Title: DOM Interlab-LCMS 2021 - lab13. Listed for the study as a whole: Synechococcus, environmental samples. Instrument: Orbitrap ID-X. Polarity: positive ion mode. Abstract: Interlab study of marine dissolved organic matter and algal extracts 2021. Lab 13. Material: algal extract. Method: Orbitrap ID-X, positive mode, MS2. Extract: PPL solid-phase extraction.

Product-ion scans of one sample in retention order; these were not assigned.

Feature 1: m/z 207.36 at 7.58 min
55.11:141 57.13:330 85.04:867 89.15:580 101.20:31 103.07:187 121.10:75 126.11:200 133.22:75 144.14:164 146.86:39 151.25:44 164.30:51 173.55:44 190.35:33 207.34:50 207.35:53 207.40:999

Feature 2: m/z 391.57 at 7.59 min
69.10:55 71.16:136 81.11:78 99.14:46 123.18:252 149.17:878 167.20:92 173.54:66 241.37:39 242.35:185 257.38:899 258.39:112 320.48:39 373.55:369 374.55:62 391.57:999 391.60:90 391.65:379

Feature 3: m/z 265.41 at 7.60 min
85.15:111 93.16:128 99.14:241 119.20:146 123.20:125 127.17:70 159.27:126 163.24:118 187.30:236 191.23:35 191.26:469 205.33:300 209.29:188 229.35:174 247.38:410 265.41:824 265.46:999 265.49:198

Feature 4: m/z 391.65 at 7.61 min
71.16:86 80.13:55 81.11:50 99.14:42 123.18:196 149.17:735 150.18:56 167.20:103 173.55:83 241.37:68 242.35:173 257.38:980 258.39:117 373.55:289 374.55:64 391.57:999 391.60:108 391.65:278

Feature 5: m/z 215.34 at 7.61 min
69.14:419 71.12:107 71.16:50 95.18:190 97.16:536 101.20:370 109.17:55 109.21:44 113.21:196 123.20:40 129.22:999 137.23:98 155.26:585 157.24:43 165.25:44 197.31:161

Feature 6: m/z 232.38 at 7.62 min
69.14:250 71.12:70 95.18:126 97.16:370 101.20:262 106.07:224 109.17:64 113.21:142 129.22:999 137.23:62 150.10:157 155.26:871 157.24:73 168.13:57 197.31:331 215.34:332 232.40:193 232.44:121

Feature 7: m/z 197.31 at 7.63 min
67.12:181 73.01:127 93.16:121 95.18:449 99.18:110 105.17:103 109.17:999 109.21:122 114.08:181 119.20:444 121.22:129 123.20:688 137.23:809 155.26:111 165.25:190 179.28:123 197.31:319 197.40:94

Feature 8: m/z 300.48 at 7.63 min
85.15:82 93.16:65 99.14:279 121.22:128 173.55:88 181.27:77 183.28:142 205.33:144 219.36:67 223.35:77 229.35:64 247.38:214 254.13:37 265.41:999 283.44:72 293.03:26 300.49:69 300.53:116

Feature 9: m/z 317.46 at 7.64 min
68.82:36 99.14:37 105.62:34 109.21:35 127.86:31 173.33:40 173.54:83 173.55:106 226.01:33 247.35:162 257.38:91 277.38:43 289.44:109 299.44:77 317.43:48 317.46:999 317.51:47 317.54:131

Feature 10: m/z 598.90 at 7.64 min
97.20:48 125.22:67 157.24:68 173.54:103 175.27:105 189.30:192 213.32:382 214.33:50 227.35:525 228.36:66 231.35:466 245.38:454 246.39:74 256.17:35 383.59:195 401.61:999 402.62:252 458.07:39

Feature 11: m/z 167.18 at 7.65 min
55.07:575 55.11:131 79.13:125 81.15:88 83.17:156 85.04:385 91.14:90 93.16:220 107.19:438 109.17:99 111.15:122 111.19:322 121.22:133 125.22:374 139.21:714 149.24:160 167.24:226 167.27:999

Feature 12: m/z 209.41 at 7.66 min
59.11:48 85.04:234 89.15:48 103.07:57 107.19:95 109.21:103 113.09:49 127.10:127 145.13:55 146.17:53 149.24:54 152.28:78 153.24:67 166.31:43 173.54:51 209.36:116 209.38:53 209.41:999

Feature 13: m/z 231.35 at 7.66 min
55.07:47 79.13:38 83.17:44 93.16:313 106.07:194 111.19:222 121.18:113 139.21:999 150.10:81 153.24:37 167.24:554 168.13:46 171.27:50 173.54:96 191.17:33 199.29:49 231.35:45 231.41:146

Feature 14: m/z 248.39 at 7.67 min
85.04:231 93.16:161 111.19:158 121.18:68 123.20:69 139.21:999 167.24:831 173.54:312 173.55:88 199.29:373 200.16:62 207.31:168 207.40:70 216.35:179 230.42:67 248.37:176 248.41:821 248.45:633

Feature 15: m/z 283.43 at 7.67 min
85.15:108 95.18:190 99.14:212 109.21:904 127.24:123 152.14:44 163.00:48 173.54:104 197.29:120 205.33:999 237.38:579 247.38:162 265.41:393 265.49:138 283.41:356 283.43:354 283.52:142 283.54:153

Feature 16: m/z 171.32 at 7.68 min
55.11:239 57.13:36 72.12:762 78.76:22 79.35:20 83.17:216 89.16:628 91.07:23 108.06:40 130.25:23 130.29:40 131.10:62 149.12:39 149.35:20 152.79:27 156.25:32 165.37:20 171.32:999

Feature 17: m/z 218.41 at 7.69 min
55.99:41 97.06:25 105.09:24 115.09:116 123.20:16 133.11:19 136.08:13 138.12:11 147.25:40 159.12:11 173.54:13 173.55:18 177.15:177 195.18:14 218.33:13 218.37:22 218.41:999 218.43:81

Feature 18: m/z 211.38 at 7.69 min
71.12:274 79.13:95 81.15:127 93.16:93 95.18:161 105.17:362 107.19:999 115.09:176 119.20:124 125.22:115 129.08:122 133.23:148 135.25:329 147.11:77 170.15:65 175.32:479 193.35:366 211.38:96

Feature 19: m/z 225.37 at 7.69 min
71.12:95 93.16:92 99.14:96 107.19:277 114.08:78 117.09:79 118.10:228 123.20:999 123.24:168 125.22:109 137.23:174 147.26:230 149.24:271 162.13:99 167.27:653 189.31:94 225.35:195 225.42:142

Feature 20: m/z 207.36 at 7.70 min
55.11:180 57.13:294 71.12:310 85.04:999 89.15:588 95.18:186 103.07:201 107.19:344 123.20:373 123.24:160 126.11:221 137.23:757 144.14:200 147.26:471 149.24:324 189.31:275 207.34:241 207.40:290

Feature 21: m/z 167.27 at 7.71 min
55.07:48 66.99:42 79.13:94 81.15:116 85.04:397 91.14:60 93.16:53 103.06:54 103.07:104 107.19:338 109.17:131 111.19:47 121.22:119 125.22:294 139.21:83 139.25:44 149.24:228 167.27:999

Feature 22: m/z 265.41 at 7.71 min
95.18:187 97.12:364 107.19:510 109.21:165 111.15:219 125.22:249 139.18:144 149.24:244 159.27:176 163.24:999 173.55:172 187.30:493 205.33:212 219.36:238 247.38:283 265.41:512 265.46:139 265.49:143

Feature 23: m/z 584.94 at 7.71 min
114.08:33 159.27:92 173.29:108 173.54:165 177.30:113 217.36:174 227.35:94 229.37:999 230.38:135 245.38:216 269.44:474 270.45:147 277.49:157 351.60:370 352.61:132 369.63:232 387.62:378 545.56:37

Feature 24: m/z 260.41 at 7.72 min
55.07:97 69.14:104 86.18:403 87.13:229 100.14:147 107.67:58 115.15:999 146.26:63 146.85:69 168.27:308 173.54:84 176.34:63 200.33:253 228.35:195 260.39:63 260.42:60 260.46:184 260.47:95

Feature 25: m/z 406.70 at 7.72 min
67.63:25 75.71:25 75.73:28 75.84:28 94.16:999 95.16:40 125.22:38 173.54:205 182.89:26 195.82:26 227.39:27 231.13:28 251.33:30 392.68:29 406.59:34 406.63:42 406.67:116 406.70:240

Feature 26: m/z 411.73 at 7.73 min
70.13:68 81.92:69 109.21:115 114.43:61 130.42:60 139.25:78 170.32:479 173.54:191 173.55:111 200.36:118 234.28:62 256.45:61 357.84:69 411.61:127 411.64:106 411.68:80 411.69:63 411.73:999

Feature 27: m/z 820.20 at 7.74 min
104.73:71 139.99:83 153.19:224 154.30:92 161.35:83 171.05:81 173.54:294 173.55:999 251.55:98 325.56:135 367.36:110 383.49:105 403.64:244 477.74:160 478.75:135 495.77:482 496.78:211 680.12:119

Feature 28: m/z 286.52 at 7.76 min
95.18:148 97.20:79 112.22:26 123.20:26 140.25:371 158.27:999 286.52:80

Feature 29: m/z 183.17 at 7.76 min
57.00:176 59.99:99 73.01:85 98.07:64 101.06:99 101.21:59 114.08:999 119.09:504 123.20:69 132.10:134 142.10:167 142.12:186 155.14:80 160.13:67 173.54:62 173.54:176 173.55:58 183.37:90

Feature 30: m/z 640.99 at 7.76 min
82.62:62 100.37:62 120.73:75 136.20:736 137.20:164 146.85:94 146.85:93 159.51:65 173.54:101 173.55:69 193.18:65 212.89:63 412.71:77 443.79:64 458.88:76 478.78:281 479.78:999 480.79:239
